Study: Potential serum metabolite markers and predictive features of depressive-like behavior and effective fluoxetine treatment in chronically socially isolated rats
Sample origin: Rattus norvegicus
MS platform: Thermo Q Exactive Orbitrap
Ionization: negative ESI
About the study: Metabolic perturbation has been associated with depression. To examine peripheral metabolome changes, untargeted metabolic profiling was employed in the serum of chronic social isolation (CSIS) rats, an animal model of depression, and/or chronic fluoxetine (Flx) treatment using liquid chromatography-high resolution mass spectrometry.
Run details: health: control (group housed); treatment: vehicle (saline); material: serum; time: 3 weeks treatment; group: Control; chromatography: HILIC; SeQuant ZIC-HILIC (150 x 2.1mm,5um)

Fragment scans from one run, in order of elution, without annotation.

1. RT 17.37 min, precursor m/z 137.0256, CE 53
# strong (> 10 %)
53.9309, 66.1552, 70.1471, 76.1914, 76.5556, 79.6228, 93.0352

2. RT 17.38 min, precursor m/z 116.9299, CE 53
# strong (> 10 %)
71.0504, 73.0295, 99.9267, 116.9302

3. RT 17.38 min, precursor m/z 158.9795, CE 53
# strong (> 10 %)
57.0221, 154.6912

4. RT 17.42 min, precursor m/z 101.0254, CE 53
# strong (> 10 %)
54.2196, 59.0137, 73.0298, 93.4444, 101.0254

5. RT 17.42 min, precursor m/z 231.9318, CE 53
# strong (> 10 %)
50.7795, 63.3108, 82.6515, 99.9266, 180.3844

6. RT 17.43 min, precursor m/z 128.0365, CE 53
# strong (> 10 %)
55.9360, 59.0792, 84.9173, 100.0361, 128.0365

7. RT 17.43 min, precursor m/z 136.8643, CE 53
# strong (> 10 %)
52.9112, 93.0352, 119.9664, 136.8640

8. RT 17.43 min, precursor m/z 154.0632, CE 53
# strong (> 10 %)
58.1648, 61.8596, 89.8547, 110.0732, 123.2885, 154.0626

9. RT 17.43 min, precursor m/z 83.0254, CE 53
# strong (> 10 %)
53.7108, 56.2024, 56.3497, 74.0637, 79.0414

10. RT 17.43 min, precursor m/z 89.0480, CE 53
# strong (> 10 %)
71.0139, 87.0095

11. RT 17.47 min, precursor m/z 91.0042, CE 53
# strong (> 10 %)
63.7034, 67.2061, 75.6410, 75.9536, 80.7646, 81.9162

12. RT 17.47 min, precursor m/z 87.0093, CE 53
# strong (> 10 %)
50.3620, 59.5405, 61.7683, 69.8201, 77.1069, 79.8040, 87.0093

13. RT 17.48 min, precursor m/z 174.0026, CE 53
# strong (> 10 %)
61.9883
# weak (≤ 10 %)
100.0929

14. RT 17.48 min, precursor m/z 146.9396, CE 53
# strong (> 10 %)
61.9883
# weak (≤ 10 %)
77.9773, 89.0250, 91.8630, 102.9502

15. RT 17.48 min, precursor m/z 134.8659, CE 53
# strong (> 10 %)
51.1117, 58.4838, 134.8673

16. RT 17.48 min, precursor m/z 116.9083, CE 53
# strong (> 10 %)
75.0995, 99.9266

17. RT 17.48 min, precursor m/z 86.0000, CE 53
# strong (> 10 %)
50.1627, 53.4179, 55.8630, 86.0002

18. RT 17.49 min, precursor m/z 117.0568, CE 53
# strong (> 10 %)
71.0502, 73.0297, 99.9268

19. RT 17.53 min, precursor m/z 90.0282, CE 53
# strong (> 10 %)
90.0284
# weak (≤ 10 %)
56.2373, 56.3983, 66.1837, 84.6871, 85.7478

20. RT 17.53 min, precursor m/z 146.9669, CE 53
# strong (> 10 %)
61.9883
# weak (≤ 10 %)
87.9257, 89.0251, 102.9501

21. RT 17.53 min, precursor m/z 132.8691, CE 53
# strong (> 10 %)
51.9110, 65.9018, 102.1177, 118.8365, 132.8687

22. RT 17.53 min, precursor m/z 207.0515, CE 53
# strong (> 10 %)
57.4995, 63.0231, 66.5010, 73.0301, 95.6869, 133.7471

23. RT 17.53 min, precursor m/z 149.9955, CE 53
# strong (> 10 %)
59.0320, 62.5191, 62.7516, 64.9136, 78.1912, 81.5441, 88.5306, 91.2823, 93.5322, 128.8774, 129.4882

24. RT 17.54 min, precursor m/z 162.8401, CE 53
# strong (> 10 %)
56.3372, 57.8592, 59.8677, 71.2335, 75.0737, 77.6839, 78.8260, 84.2532, 93.6688, 102.5883, 110.3800, 112.8701, 133.5294, 162.8411

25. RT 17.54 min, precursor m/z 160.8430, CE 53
# strong (> 10 %)
51.9739, 67.3925, 70.2109, 73.0297, 75.0110, 85.1306, 91.5747, 93.5802, 98.7157

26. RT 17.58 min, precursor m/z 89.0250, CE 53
# strong (> 10 %)
89.0250
# weak (≤ 10 %)
71.0140, 87.0094

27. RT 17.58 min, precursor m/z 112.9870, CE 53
# strong (> 10 %)
68.9957, 85.0298, 101.9529
# weak (≤ 10 %)
72.9063, 82.8658

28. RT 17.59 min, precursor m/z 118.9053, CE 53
# strong (> 10 %)
51.2067, 51.6548, 52.9119, 75.1324, 84.2606

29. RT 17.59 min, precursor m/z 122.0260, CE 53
# strong (> 10 %)
61.9881, 94.0305, 111.6774, 122.0262

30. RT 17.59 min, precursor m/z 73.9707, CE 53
# strong (> 10 %)
63.6955, 65.6810, 73.9707
